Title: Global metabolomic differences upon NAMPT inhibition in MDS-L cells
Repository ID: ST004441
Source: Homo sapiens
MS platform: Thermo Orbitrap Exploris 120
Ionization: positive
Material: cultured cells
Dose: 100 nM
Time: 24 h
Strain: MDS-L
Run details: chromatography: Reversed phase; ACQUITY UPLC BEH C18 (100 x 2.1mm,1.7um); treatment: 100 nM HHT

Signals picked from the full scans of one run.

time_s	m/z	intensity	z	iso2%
211	87.092	3.1e5	-	-
211	112.087	1.2e5	-	-
211	110.071	1.0e5	-	-
211	153.113	8.4e4	-	-
211	930.227	3.9e4	-	-
212	70.065	5.9e4	-	-
212	125.090	4.6e4	-	-
212	105.954	4.6e4	-	-
212	149.082	4.3e4	-	-
212	148.087	4.1e4	-	-
213	931.224	3.7e4	-	-
213	182.985	1.6e5	-	-
213	560.502	6.4e4	-	-
213	929.226	5.2e4	-	-
214	99.055	4.3e5	-	-
214	83.061	3.3e5	-	-
214	111.092	1.5e5	-	-
214	97.076	1.2e5	-	-
214	110.071	9.1e4	-	-
214	98.071	6.8e4	-	-
214	125.071	5.7e4	-	-
214	95.061	5.6e4	-	-
214	151.098	4.8e4	-	-
214	152.118	3.5e4	-	-
214	87.092	2.8e5	-	-
214	128.118	2.7e5	-	-
214	123.079	1.7e5	-	-
214	163.098	1.7e5	-	-
214	126.103	1.5e5	-	-
214	112.087	1.1e5	-	-
214	113.107	8.9e4	-	-
214	153.113	8.4e4	-	-
214	107.061	7.8e4	-	-
214	122.071	7.1e4	-	-
214	99.092	5.6e4	-	-
214	167.093	4.4e4	-	-
214	138.103	4.3e4	-	-
214	70.065	4.2e4	-	-
214	174.090	4.1e4	-	-
214	149.082	3.9e4	-	-
